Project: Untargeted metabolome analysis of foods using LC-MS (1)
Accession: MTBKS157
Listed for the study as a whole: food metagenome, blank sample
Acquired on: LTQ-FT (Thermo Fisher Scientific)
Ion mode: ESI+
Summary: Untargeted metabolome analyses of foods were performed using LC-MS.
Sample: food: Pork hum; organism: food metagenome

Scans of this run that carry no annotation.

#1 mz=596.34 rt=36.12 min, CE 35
<peaks>
> 195.01; 4
> 230.10; 8
> 268.02; 5
> 329.14; 4
> 339.30; 16
> 365.10; 16
> 367.16; 32
> 436.19; 19
> 453.25; 8
> 463.64; 19
> 464.26; 89
> 481.25; 100
> 579.47; 10
> 587.08; 4
</peaks>

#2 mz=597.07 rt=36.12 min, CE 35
<peaks>
> 230.06; 9
> 329.20; 5
> 339.21; 16
> 365.14; 15
> 367.17; 25
> 436.18; 18
> 453.32; 6
> 463.57; 12
> 464.22; 78
> 465.24; 17
> 481.28; 100
> 482.34; 18
> 578.65; 5
> 579.36; 13
</peaks>

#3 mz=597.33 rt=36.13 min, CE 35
<peaks>
> 230.18; 6
> 339.15; 13
> 365.09; 12
> 367.16; 31
> 368.31; 5
> 436.25; 14
> 437.22; 6
> 453.36; 7
> 463.53; 8
> 464.23; 75
> 465.24; 17
> 481.28; 100
> 482.29; 18
> 579.38; 14
</peaks>

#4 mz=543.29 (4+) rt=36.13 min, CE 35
<peaks>
> 511.20; 25
> 531.52; 5
> 586.89; 22
> 610.54; 100
> 611.33; 6
> 643.59; 52
> 1885.46; 11
> 1946.60; 11
> 1954.06; 5
> 1955.17; 28
> 1975.84; 8
> 1987.84; 13
> 1996.79; 24
> 1997.70; 10
</peaks>

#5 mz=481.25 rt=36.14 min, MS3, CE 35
<peaks>
> 268.09; 2
> 339.31; 3
> 365.09; 14
> 367.08; 4
> 419.08; 5
> 436.26; 13
> 453.26; 9
> 464.22; 100
</peaks>

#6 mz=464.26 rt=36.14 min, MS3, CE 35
<peaks>
> 337.00; 9
> 365.04; 100
> 419.24; 23
> 436.20; 59
</peaks>

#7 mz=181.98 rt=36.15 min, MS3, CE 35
<peaks>
> 136.03; 19
> 164.94; 100
</peaks>

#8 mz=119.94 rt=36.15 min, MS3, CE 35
<peaks>
> 91.13; 66
> 93.09; 100
> 103.15; 72
</peaks>

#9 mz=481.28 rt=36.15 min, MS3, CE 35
<peaks>
> 339.29; 4
> 365.21; 10
> 367.23; 6
> 435.72; 7
> 436.33; 16
> 453.28; 14
> 463.46; 10
> 464.31; 100
</peaks>

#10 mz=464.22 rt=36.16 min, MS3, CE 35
<peaks>
> 336.67; 4
> 337.29; 7
> 365.06; 100
> 419.11; 24
> 436.24; 60
</peaks>

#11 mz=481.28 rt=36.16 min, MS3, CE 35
<peaks>
> 339.30; 3
> 365.09; 9
> 367.30; 3
> 382.23; 3
> 419.20; 2
> 436.29; 16
> 453.16; 6
> 463.47; 16
> 464.24; 100
</peaks>

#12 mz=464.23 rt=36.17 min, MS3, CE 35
<peaks>
> 337.09; 7
> 365.05; 100
> 391.02; 2
> 419.19; 21
> 436.29; 60
</peaks>

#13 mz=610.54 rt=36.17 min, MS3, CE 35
<peaks>
> 548.25; 5
> 553.93; 100
> 554.95; 9
> 562.08; 8
</peaks>

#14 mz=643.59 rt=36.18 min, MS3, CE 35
<peaks>
> 270.17; 3
> 491.43; 3
> 538.17; 5
> 547.95; 7
> 553.90; 100
> 578.40; 4
> 586.86; 49
> 587.75; 6
> 594.80; 17
> 595.53; 5
> 626.26; 8
</peaks>

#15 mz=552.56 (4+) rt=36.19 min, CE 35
<peaks>
> 465.55; 6
> 498.39; 16
> 499.00; 6
> 520.04; 8
> 536.25; 11
> 537.12; 7
> 655.32; 17
> 687.56; 3
> 693.12; 100
> 1901.04; 4
> 1913.03; 3
> 1927.01; 8
> 1956.69; 19
> 1994.29; 18
</peaks>

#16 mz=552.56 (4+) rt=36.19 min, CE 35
<peaks>
> 465.47; 5
> 498.49; 20
> 520.00; 7
> 536.12; 8
> 536.89; 13
> 655.36; 21
> 687.27; 5
> 693.00; 100
> 693.84; 3
> 697.53; 6
> 1931.67; 6
> 1975.60; 4
> 1978.23; 4
> 1999.42; 12
</peaks>

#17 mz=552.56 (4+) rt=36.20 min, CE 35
<peaks>
> 465.64; 8
> 498.61; 24
> 520.07; 13
> 536.19; 9
> 537.09; 16
> 602.38; 2
> 650.23; 3
> 655.40; 21
> 687.19; 4
> 693.21; 100
> 697.57; 6
> 715.49; 4
> 1929.48; 4
> 1976.01; 16
</peaks>

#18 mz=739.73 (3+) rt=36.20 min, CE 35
<peaks>
> 678.80; 18
> 679.55; 42
> 891.77; 16
> 960.55; 71
> 961.32; 100
> 1017.36; 15
> 1018.79; 20
> 1852.54; 12
> 1857.22; 19
> 1928.39; 11
> 1953.00; 20
> 1972.88; 12
> 1974.53; 20
> 1985.10; 18
</peaks>

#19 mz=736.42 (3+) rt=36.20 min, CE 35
<peaks>
> 655.36; 17
> 683.83; 16
> 687.18; 29
> 693.04; 100
> 693.72; 34
> 971.87; 14
> 982.37; 19
> 1038.88; 11
> 1040.38; 30
> 1914.17; 26
> 1957.47; 26
> 1973.90; 17
> 1976.27; 29
> 1998.06; 45
</peaks>

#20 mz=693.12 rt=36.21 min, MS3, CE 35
<peaks>
> 614.71; 13
> 622.91; 14
> 641.17; 10
> 643.08; 10
> 649.98; 33
> 651.98; 16
> 655.24; 37
> 660.03; 21
> 671.03; 13
> 675.59; 11
> 677.86; 14
> 678.57; 19
> 681.47; 100
> 683.85; 31
</peaks>

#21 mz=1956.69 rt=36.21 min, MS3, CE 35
<peaks>
> 1680.24; 38
> 1743.77; 35
> 1803.74; 24
> 1808.88; 73
> 1875.85; 30
> 1883.19; 29
> 1899.09; 100
> 1908.85; 25
> 1924.18; 58
> 1926.82; 54
> 1934.08; 51
> 1938.48; 73
> 1942.55; 21
> 1946.01; 40
</peaks>

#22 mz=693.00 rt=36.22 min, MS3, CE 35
<peaks>
> 564.89; 15
> 606.48; 15
> 622.24; 12
> 644.29; 36
> 649.42; 11
> 650.46; 11
> 651.88; 12
> 654.61; 12
> 655.30; 29
> 659.83; 38
> 675.46; 24
> 677.96; 27
> 681.48; 100
> 683.97; 23
</peaks>

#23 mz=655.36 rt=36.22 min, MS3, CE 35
<peaks>
> 321.98; 15
> 345.18; 14
> 358.16; 22
> 492.86; 40
> 521.40; 21
> 573.46; 27
> 593.06; 45
> 598.60; 20
> 616.84; 100
> 617.51; 41
> 622.36; 55
> 632.79; 19
> 640.21; 53
> 643.69; 69
</peaks>

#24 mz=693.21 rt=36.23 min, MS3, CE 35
<peaks>
> 614.74; 23
> 617.17; 15
> 634.24; 20
> 648.67; 20
> 649.57; 30
> 650.31; 41
> 652.97; 15
> 654.70; 16
> 666.39; 24
> 671.65; 16
> 677.91; 49
> 681.45; 100
> 682.22; 61
> 683.55; 60
</peaks>

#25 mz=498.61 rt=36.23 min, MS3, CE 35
<peaks>
> 377.60; 22
> 416.89; 39
> 422.56; 46
> 450.15; 20
> 454.15; 35
> 456.28; 37
> 461.92; 26
> 465.43; 30
> 466.19; 41
> 476.24; 30
> 483.30; 64
> 487.14; 56
> 489.14; 100
> 489.76; 30
</peaks>

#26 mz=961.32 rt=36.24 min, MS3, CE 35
<peaks>
> 650.35; 16
> 716.04; 21
> 737.49; 19
> 777.20; 13
> 804.45; 15
> 806.15; 86
> 807.12; 16
> 812.77; 19
> 861.41; 20
> 862.30; 33
> 863.30; 13
> 870.33; 100
> 943.52; 18
> 944.31; 15
</peaks>

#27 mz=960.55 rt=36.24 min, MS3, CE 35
<peaks>
> 661.91; 13
> 762.68; 11
> 768.72; 15
> 797.39; 13
> 805.96; 83
> 806.62; 23
> 812.82; 29
> 853.48; 15
> 862.23; 14
> 870.19; 100
> 922.57; 12
> 938.58; 10
> 942.61; 13
> 943.80; 21
</peaks>

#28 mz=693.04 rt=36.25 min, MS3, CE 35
<peaks>
> 231.18; 31
> 520.55; 60
> 614.56; 30
> 640.15; 38
> 649.21; 33
> 650.39; 100
> 651.91; 60
> 654.65; 94
> 655.63; 59
> 660.07; 31
> 678.34; 84
> 681.10; 83
> 681.76; 93
> 684.46; 56
</peaks>

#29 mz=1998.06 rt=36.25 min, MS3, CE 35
<peaks>
> 1882.12; 40
> 1892.71; 26
> 1916.45; 63
> 1917.52; 56
> 1918.70; 79
> 1921.29; 100
> 1940.09; 51
> 1955.19; 64
> 1961.28; 65
> 1972.39; 32
> 1975.51; 35
> 1977.68; 57
> 1993.25; 36
> 1994.33; 38
</peaks>

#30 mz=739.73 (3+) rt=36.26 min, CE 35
<peaks>
> 618.27; 12
> 678.70; 13
> 679.67; 42
> 869.11; 14
> 870.20; 15
> 926.60; 11
> 951.90; 15
> 960.50; 61
> 961.24; 100
> 1017.35; 14
> 1018.83; 29
> 1957.59; 10
> 1985.49; 29
> 1996.07; 14
</peaks>

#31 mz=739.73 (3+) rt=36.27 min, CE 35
<peaks>
> 641.23; 11
> 678.57; 22
> 679.60; 56
> 784.72; 13
> 806.15; 9
> 870.22; 21
> 925.74; 13
> 926.74; 13
> 951.90; 10
> 960.58; 100
> 961.19; 97
> 1018.81; 42
> 1900.00; 14
> 1954.18; 12
</peaks>

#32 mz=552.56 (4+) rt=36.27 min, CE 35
<peaks>
> 498.57; 21
> 520.19; 7
> 536.27; 8
> 537.07; 9
> 655.37; 19
> 687.36; 3
> 693.11; 100
> 697.59; 4
> 715.48; 3
> 1982.74; 5
> 1985.60; 5
> 1986.89; 3
> 1997.76; 3
> 1999.93; 4
</peaks>

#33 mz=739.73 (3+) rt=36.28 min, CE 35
<peaks>
> 678.72; 19
> 679.43; 12
> 680.07; 28
> 869.00; 7
> 870.14; 14
> 926.71; 10
> 952.42; 7
> 960.87; 100
> 961.86; 40
> 1018.05; 7
> 1018.89; 17
> 1944.60; 21
> 1958.39; 7
> 1984.75; 12
</peaks>

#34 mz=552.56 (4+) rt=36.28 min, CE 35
<peaks>
> 498.55; 4
> 536.42; 3
> 655.24; 4
> 692.99; 22
> 1989.78; 3
> 1996.74; 100
</peaks>

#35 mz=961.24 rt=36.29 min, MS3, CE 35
<peaks>
> 650.41; 18
> 737.48; 17
> 776.97; 20
> 797.71; 28
> 804.83; 15
> 806.20; 100
> 807.32; 18
> 812.99; 35
> 861.87; 13
> 863.01; 21
> 869.80; 35
> 870.74; 57
> 943.32; 31
> 951.73; 14
</peaks>

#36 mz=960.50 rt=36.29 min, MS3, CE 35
<peaks>
> 650.38; 27
> 652.36; 12
> 715.56; 29
> 777.12; 19
> 789.33; 12
> 797.44; 19
> 801.65; 13
> 803.87; 14
> 806.15; 100
> 812.54; 33
> 862.95; 23
> 870.03; 23
> 870.98; 15
> 879.05; 14
</peaks>

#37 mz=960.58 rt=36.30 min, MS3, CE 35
<peaks>
> 469.26; 13
> 650.43; 15
> 715.60; 22
> 797.26; 25
> 806.08; 100
> 812.61; 32
> 854.22; 11
> 861.38; 38
> 862.07; 11
> 862.75; 39
> 870.23; 88
> 922.30; 14
> 938.22; 11
> 943.25; 20
</peaks>

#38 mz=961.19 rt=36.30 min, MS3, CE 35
<peaks>
> 469.33; 8
> 650.42; 18
> 707.40; 12
> 737.41; 14
> 797.61; 20
> 803.40; 11
> 806.17; 100
> 812.40; 24
> 813.01; 16
> 862.75; 23
> 870.21; 61
> 922.46; 11
> 938.88; 12
> 943.18; 16
</peaks>

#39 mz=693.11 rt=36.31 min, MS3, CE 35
<peaks>
> 520.59; 31
> 564.75; 32
> 612.31; 26
> 617.13; 49
> 625.54; 23
> 644.04; 56
> 649.40; 36
> 650.02; 56
> 652.01; 30
> 655.39; 50
> 660.20; 76
> 681.31; 100
> 682.23; 27
> 683.68; 45
</peaks>

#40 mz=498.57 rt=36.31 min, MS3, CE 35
<peaks>
> 441.83; 49
> 455.70; 19
> 456.41; 22
> 460.44; 14
> 463.92; 21
> 465.61; 32
> 480.99; 13
> 483.16; 58
> 483.78; 28
> 486.76; 100
> 487.46; 26
> 489.17; 82
> 489.82; 26
> 492.50; 16
</peaks>

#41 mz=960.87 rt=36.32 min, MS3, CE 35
<peaks>
> 650.52; 23
> 670.43; 12
> 715.90; 15
> 757.68; 14
> 804.04; 16
> 806.22; 69
> 812.90; 53
> 861.73; 27
> 870.21; 100
> 870.94; 10
> 922.41; 9
> 923.53; 8
> 934.71; 13
> 943.16; 27
</peaks>

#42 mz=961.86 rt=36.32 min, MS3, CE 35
<peaks>
> 672.52; 25
> 769.10; 23
> 798.27; 33
> 804.35; 29
> 806.50; 54
> 807.29; 28
> 812.92; 69
> 870.50; 100
> 871.25; 35
> 922.31; 21
> 923.71; 23
> 943.39; 88
> 944.01; 38
> 944.64; 28
</peaks>

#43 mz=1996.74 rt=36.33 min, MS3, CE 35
<peaks>
> 1894.50; 69
> 1898.94; 55
> 1906.34; 28
> 1915.82; 28
> 1925.54; 79
> 1946.92; 91
> 1948.19; 89
> 1955.37; 29
> 1956.76; 57
> 1975.40; 100
> 1976.99; 60
> 1982.52; 79
> 1986.28; 61
> 1991.00; 41
</peaks>

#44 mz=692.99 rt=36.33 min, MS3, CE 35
<peaks>
> 583.99; 15
> 611.75; 20
> 614.52; 29
> 636.43; 13
> 638.12; 13
> 649.28; 66
> 650.36; 69
> 654.57; 18
> 655.35; 30
> 660.07; 49
> 671.16; 16
> 675.61; 16
> 681.34; 100
> 683.64; 26
</peaks>

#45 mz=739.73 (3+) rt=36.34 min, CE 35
<peaks>
> 678.57; 10
> 679.79; 37
> 870.28; 11
> 960.80; 100
> 961.64; 30
> 1017.32; 10
> 1018.44; 10
> 1019.25; 14
> 1947.73; 19
> 1957.65; 13
> 1963.45; 14
> 1967.56; 14
> 1976.75; 39
> 1992.57; 13
</peaks>

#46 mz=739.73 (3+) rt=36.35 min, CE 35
<peaks>
> 618.16; 7
> 641.23; 7
> 678.52; 14
> 679.62; 24
> 728.44; 6
> 870.17; 19
> 925.88; 9
> 951.81; 5
> 960.90; 100
> 1017.74; 6
> 1018.85; 26
> 1980.15; 9
> 1989.24; 7
> 1991.31; 8
</peaks>

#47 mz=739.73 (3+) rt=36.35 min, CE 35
<peaks>
> 678.56; 20
> 679.69; 51
> 870.01; 13
> 870.83; 11
> 960.86; 100
> 961.76; 29
> 1019.32; 15
> 1864.19; 12
> 1926.38; 31
> 1932.63; 10
> 1950.35; 32
> 1963.87; 10
> 1981.11; 33
> 1994.94; 11
</peaks>

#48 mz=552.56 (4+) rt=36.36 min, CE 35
<peaks>
> 536.15; 17
> 655.42; 26
> 693.06; 100
> 1935.07; 23
> 1935.83; 40
> 1938.58; 20
> 1952.67; 92
> 1963.28; 22
> 1975.66; 68
> 1984.55; 29
> 1985.40; 69
> 1991.37; 30
> 1993.15; 23
> 1994.92; 34
</peaks>

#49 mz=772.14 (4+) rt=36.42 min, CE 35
<peaks>
> 708.58; 10
> 737.07; 12
> 739.05; 12
> 741.71; 27
> 746.25; 10
> 759.26; 10
> 950.82; 11
> 956.91; 20
> 957.93; 56
> 988.66; 19
> 994.68; 35
> 1957.21; 21
> 1990.26; 100
> 1997.46; 10
</peaks>

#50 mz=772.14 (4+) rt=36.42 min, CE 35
<peaks>
> 734.82; 47
> 737.31; 32
> 741.66; 71
> 919.77; 33
> 957.03; 40
> 957.76; 96
> 958.47; 40
> 988.81; 45
> 994.58; 97
> 995.25; 40
> 1952.97; 81
> 1981.82; 100
> 1988.45; 31
> 1998.35; 52
</peaks>

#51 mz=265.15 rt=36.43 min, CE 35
<peaks>
> 165.97; 100
> 219.10; 14
> 236.94; 3
> 246.97; 8
</peaks>

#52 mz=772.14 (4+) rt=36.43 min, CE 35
<peaks>
> 741.81; 60
> 759.67; 34
> 957.70; 100
> 958.37; 41
> 988.52; 33
> 994.39; 50
> 995.06; 56
> 1958.57; 51
> 1970.24; 42
> 1975.01; 45
> 1975.66; 69
> 1982.57; 70
> 1984.87; 62
> 1991.78; 84
</peaks>

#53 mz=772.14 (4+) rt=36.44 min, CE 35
<peaks>
> 734.83; 29
> 741.67; 59
> 746.14; 27
> 919.68; 29
> 956.70; 29
> 957.78; 66
> 988.55; 47
> 994.48; 100
> 1885.38; 33
> 1949.45; 33
> 1976.81; 39
> 1978.91; 27
> 1987.32; 36
> 1991.16; 55
</peaks>

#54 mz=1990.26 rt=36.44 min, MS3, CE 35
<peaks>
> 1876.94; 16
> 1880.52; 17
> 1918.80; 100
> 1924.90; 9
> 1946.96; 15
> 1950.61; 11
> 1952.96; 11
> 1958.58; 19
> 1967.20; 12
> 1969.93; 14
> 1972.82; 19
> 1975.48; 15
> 1982.91; 10
> 1985.80; 68
</peaks>

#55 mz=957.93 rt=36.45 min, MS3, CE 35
<peaks>
> 539.74; 45
> 708.74; 55
> 766.04; 57
> 771.71; 28
> 797.53; 32
> 846.70; 62
> 866.03; 44
> 872.00; 100
> 880.29; 61
> 908.10; 35
> 913.41; 75
> 915.52; 59
> 916.76; 49
> 923.30; 82
</peaks>

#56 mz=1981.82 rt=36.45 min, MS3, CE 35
<peaks>
> 1766.82; 17
> 1780.94; 29
> 1883.94; 36
> 1915.03; 26
> 1920.78; 21
> 1934.84; 100
> 1940.08; 20
> 1945.25; 31
> 1948.61; 16
> 1954.74; 71
> 1958.76; 19
> 1959.52; 53
> 1967.09; 89
> 1981.77; 18
</peaks>

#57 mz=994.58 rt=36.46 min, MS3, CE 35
<peaks>
> 328.30; 32
> 429.28; 33
> 669.47; 82
> 758.45; 46
> 818.21; 56
> 819.70; 49
> 921.78; 66
> 927.33; 38
> 942.03; 37
> 947.99; 82
> 951.93; 88
> 961.18; 42
> 974.32; 79
> 982.82; 100
</peaks>

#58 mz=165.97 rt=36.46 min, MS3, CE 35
<peaks>
> 119.99; 100
> 148.99; 4
</peaks>

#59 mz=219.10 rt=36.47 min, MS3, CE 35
<peaks>
> 119.94; 100
> 160.17; 4
> 190.60; 10
</peaks>

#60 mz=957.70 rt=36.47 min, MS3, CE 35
<peaks>
> 551.86; 43
> 611.82; 43
> 644.22; 55
> 763.78; 69
> 807.62; 60
> 870.71; 42
> 876.84; 92
> 911.52; 67
> 913.29; 78
> 916.12; 100
> 917.09; 96
> 925.16; 41
> 942.11; 60
> 945.70; 67
</peaks>

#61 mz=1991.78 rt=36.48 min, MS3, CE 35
<peaks>
> 1866.17; 26
> 1923.94; 26
> 1929.61; 19
> 1951.27; 38
> 1953.38; 14
> 1958.84; 42
> 1962.42; 48
> 1963.39; 100
> 1975.97; 22
> 1979.97; 16
> 1981.40; 10
> 1984.61; 26
> 1987.02; 21
> 1991.81; 67
</peaks>

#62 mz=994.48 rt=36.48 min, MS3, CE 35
<peaks>
> 477.72; 31
> 700.04; 40
> 766.23; 36
> 805.59; 29
> 835.86; 29
> 945.25; 30
> 950.62; 100
> 956.62; 42
> 959.99; 37
> 968.29; 78
> 970.74; 30
> 977.03; 45
> 978.86; 45
> 981.75; 35
</peaks>

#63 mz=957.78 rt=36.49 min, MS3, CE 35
<peaks>
> 415.42; 33
> 632.94; 32
> 644.73; 36
> 708.82; 34
> 766.37; 67
> 807.19; 77
> 813.56; 33
> 819.83; 30
> 871.20; 100
> 872.11; 33
> 877.09; 74
> 883.65; 97
> 890.68; 51
> 897.39; 68
</peaks>

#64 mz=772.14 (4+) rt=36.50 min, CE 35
<peaks>
> 708.66; 31
> 737.27; 21
> 741.83; 63
> 746.28; 37
> 759.31; 22
> 915.77; 21
> 957.84; 91
> 988.64; 30
> 994.65; 72
> 1970.73; 24
> 1987.18; 100
> 1988.59; 30
> 1993.52; 28
> 1997.12; 36
</peaks>

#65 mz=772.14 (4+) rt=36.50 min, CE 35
<peaks>
> 734.78; 24
> 741.86; 28
> 746.19; 27
> 919.88; 33
> 957.90; 85
> 988.83; 34
> 994.38; 38
> 995.00; 51
> 1950.96; 40
> 1963.43; 23
> 1978.45; 29
> 1981.41; 100
> 1984.28; 40
> 1986.09; 33
</peaks>

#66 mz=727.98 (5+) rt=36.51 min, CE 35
<peaks>
> 565.17; 25
> 695.50; 16
> 699.07; 100
> 837.31; 41
> 844.95; 23
> 849.06; 79
> 849.78; 23
> 873.59; 35
> 1954.76; 18
> 1960.59; 16
> 1962.56; 18
> 1977.33; 73
> 1978.35; 43
> 1984.04; 39
</peaks>

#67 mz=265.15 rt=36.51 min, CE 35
<peaks>
> 166.04; 100
> 219.07; 7
> 236.88; 3
> 247.08; 8
</peaks>

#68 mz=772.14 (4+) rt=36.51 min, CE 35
<peaks>
> 741.78; 13
> 756.62; 8
> 957.42; 22
> 988.35; 11
> 994.51; 18
> 1887.06; 7
> 1909.87; 11
> 1943.94; 7
> 1951.97; 79
> 1956.21; 11
> 1977.50; 34
> 1991.33; 8
> 1994.79; 38
> 1999.09; 100
</peaks>

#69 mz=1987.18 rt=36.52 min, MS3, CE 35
<peaks>
> 1901.65; 17
> 1924.50; 25
> 1931.59; 31
> 1934.87; 21
> 1936.82; 26
> 1937.82; 18
> 1939.34; 72
> 1949.52; 100
> 1960.91; 13
> 1969.19; 20
> 1970.36; 14
> 1973.66; 14
> 1974.30; 30
> 1975.66; 57
</peaks>

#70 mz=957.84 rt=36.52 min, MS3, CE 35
<peaks>
> 727.80; 83
> 750.09; 43
> 767.01; 52
> 773.38; 90
> 834.40; 52
> 847.57; 61
> 885.60; 47
> 910.71; 55
> 913.68; 100
> 916.38; 55
> 922.54; 60
> 923.23; 85
> 932.96; 48
> 934.32; 47
</peaks>

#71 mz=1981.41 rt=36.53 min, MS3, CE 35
<peaks>
> 1818.11; 22
> 1828.89; 25
> 1888.19; 25
> 1913.09; 34
> 1923.46; 17
> 1926.42; 82
> 1932.10; 18
> 1934.25; 19
> 1938.10; 100
> 1944.65; 61
> 1954.44; 31
> 1969.99; 48
> 1971.41; 63
> 1975.33; 45
</peaks>

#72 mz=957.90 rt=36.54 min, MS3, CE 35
<peaks>
> 837.40; 59
> 841.90; 69
> 846.62; 67
> 857.65; 49
> 872.44; 38
> 879.51; 46
> 884.14; 47
> 907.41; 83
> 908.26; 35
> 911.44; 50
> 913.47; 100
> 915.61; 41
> 935.51; 37
> 940.30; 41
</peaks>

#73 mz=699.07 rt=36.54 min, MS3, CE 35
<peaks>
> 211.20; 11
> 465.92; 15
> 482.55; 12
> 512.47; 17
> 556.45; 41
> 565.00; 100
> 566.40; 14
> 662.32; 21
> 664.98; 9
> 672.87; 32
> 676.38; 60
> 680.69; 15
> 681.41; 23
> 687.08; 30
</peaks>

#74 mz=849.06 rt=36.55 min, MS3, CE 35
<peaks>
> 315.06; 35
> 457.67; 52
> 465.91; 36
> 507.94; 44
> 547.75; 35
> 556.71; 74
> 565.09; 100
> 756.26; 90
> 759.97; 42
> 802.49; 58
> 816.58; 79
> 820.57; 97
> 835.75; 54
> 836.69; 48
</peaks>

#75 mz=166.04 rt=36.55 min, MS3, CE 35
<peaks>
> 119.93; 100
> 148.95; 10
</peaks>

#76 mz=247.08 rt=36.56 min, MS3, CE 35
<peaks>
> 203.22; 3
> 211.17; 11
> 219.08; 100
</peaks>

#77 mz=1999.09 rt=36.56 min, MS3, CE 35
<peaks>
> 1813.47; 33
> 1916.82; 21
> 1950.79; 100
> 1955.03; 26
> 1955.84; 22
> 1962.55; 15
> 1970.65; 23
> 1971.28; 29
> 1973.66; 10
> 1980.96; 97
> 1982.25; 19
> 1987.31; 21
> 1988.53; 7
> 1994.66; 7
</peaks>

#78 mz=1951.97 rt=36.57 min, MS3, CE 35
<peaks>
> 1817.17; 33
> 1829.59; 34
> 1855.05; 33
> 1887.11; 100
> 1892.67; 29
> 1901.11; 30
> 1925.92; 43
> 1932.68; 35
> 1933.28; 59
> 1938.38; 49
> 1940.68; 24
> 1941.47; 23
> 1944.21; 59
> 1950.04; 31
</peaks>

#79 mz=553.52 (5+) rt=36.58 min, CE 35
<peaks>
> 435.39; 6
> 437.44; 4
> 465.61; 6
> 520.67; 33
> 526.54; 15
> 583.10; 48
> 620.78; 16
> 646.47; 8
> 650.67; 100
> 739.70; 10
> 777.60; 7
> 1970.29; 11
> 1980.39; 9
> 1996.66; 19
</peaks>

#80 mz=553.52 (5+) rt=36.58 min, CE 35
<peaks>
> 465.80; 9
> 517.31; 10
> 520.74; 33
> 526.59; 12
> 583.04; 29
> 583.68; 15
> 611.73; 12
> 620.72; 10
> 646.56; 12
> 650.77; 100
> 739.80; 11
> 1927.97; 20
> 1937.87; 19
> 1988.31; 9
</peaks>

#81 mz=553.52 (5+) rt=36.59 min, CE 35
<peaks>
> 437.37; 5
> 520.69; 25
> 526.47; 7
> 583.10; 40
> 611.53; 8
> 620.56; 11
> 646.44; 7
> 650.61; 100
> 693.16; 5
> 739.58; 10
> 777.40; 5
> 1915.62; 10
> 1921.21; 13
> 1928.44; 7
</peaks>

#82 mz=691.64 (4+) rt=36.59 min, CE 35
<peaks>
> 582.95; 16
> 620.69; 31
> 646.38; 17
> 650.69; 100
> 658.55; 8
> 739.78; 7
> 777.45; 20
> 815.18; 35
> 867.27; 39
> 905.59; 6
> 1954.73; 7
> 1965.24; 10
> 1985.88; 8
> 1997.15; 33
</peaks>

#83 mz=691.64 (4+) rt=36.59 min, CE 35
<peaks>
> 583.03; 15
> 620.72; 38
> 646.18; 11
> 646.86; 10
> 650.79; 100
> 658.76; 11
> 777.31; 11
> 815.23; 32
> 866.90; 11
> 867.61; 27
> 1873.70; 7
> 1956.11; 5
> 1993.72; 7
> 1997.97; 20
</peaks>

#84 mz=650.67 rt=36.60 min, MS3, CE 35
<peaks>
> 431.73; 4
> 506.89; 5
> 549.84; 24
> 567.82; 6
> 577.01; 11
> 583.06; 97
> 603.83; 5
> 611.91; 7
> 615.29; 6
> 620.65; 100
> 626.42; 6
> 636.47; 5
> 638.56; 6
> 642.11; 9
</peaks>

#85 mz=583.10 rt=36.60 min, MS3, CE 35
<peaks>
> 454.53; 18
> 506.95; 21
> 519.59; 92
> 526.32; 24
> 533.12; 22
> 544.70; 38
> 545.93; 20
> 549.97; 71
> 554.98; 41
> 567.93; 58
> 571.14; 100
> 572.00; 91
> 573.64; 72
> 575.16; 22
</peaks>

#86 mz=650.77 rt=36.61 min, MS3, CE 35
<peaks>
> 497.48; 4
> 506.98; 8
> 523.59; 3
> 549.76; 9
> 573.67; 7
> 582.89; 39
> 583.56; 3
> 614.18; 7
> 615.46; 3
> 620.67; 100
> 621.84; 4
> 626.59; 5
> 638.15; 10
> 642.72; 3
</peaks>

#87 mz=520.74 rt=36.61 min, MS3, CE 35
<peaks>
> 410.64; 21
> 412.48; 28
> 418.79; 34
> 426.07; 53
> 427.48; 33
> 430.34; 44
> 437.26; 100
> 438.15; 23
> 459.01; 36
> 461.31; 64
> 465.70; 64
> 466.42; 32
> 489.05; 27
> 494.07; 33
</peaks>

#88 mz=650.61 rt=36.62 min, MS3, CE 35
<peaks>
> 468.26; 4
> 506.94; 8
> 549.96; 25
> 567.58; 5
> 573.66; 7
> 576.42; 4
> 577.28; 8
> 582.85; 63
> 583.56; 4
> 609.65; 4
> 620.62; 100
> 626.02; 4
> 626.80; 7
> 638.48; 4
</peaks>

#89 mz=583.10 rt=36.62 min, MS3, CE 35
<peaks>
> 365.68; 36
> 395.06; 22
> 457.53; 34
> 477.78; 38
> 479.41; 18
> 506.79; 23
> 519.46; 99
> 526.10; 45
> 539.74; 98
> 545.12; 22
> 546.12; 28
> 564.92; 17
> 571.98; 73
> 573.78; 100
</peaks>

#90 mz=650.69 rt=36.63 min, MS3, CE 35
<peaks>
> 425.85; 4
> 427.47; 4
> 497.48; 4
> 507.09; 4
> 550.01; 14
> 573.83; 10
> 583.03; 40
> 583.75; 6
> 620.79; 100
> 626.38; 5
> 637.08; 4
> 638.59; 5
> 640.82; 4
> 641.80; 4
</peaks>

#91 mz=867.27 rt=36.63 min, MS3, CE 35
<peaks>
> 355.06; 30
> 501.35; 32
> 562.14; 45
> 571.51; 28
> 638.52; 48
> 647.24; 31
> 654.08; 40
> 800.31; 51
> 818.84; 100
> 836.45; 31
> 851.62; 81
> 852.34; 83
> 855.91; 63
> 857.78; 92
</peaks>
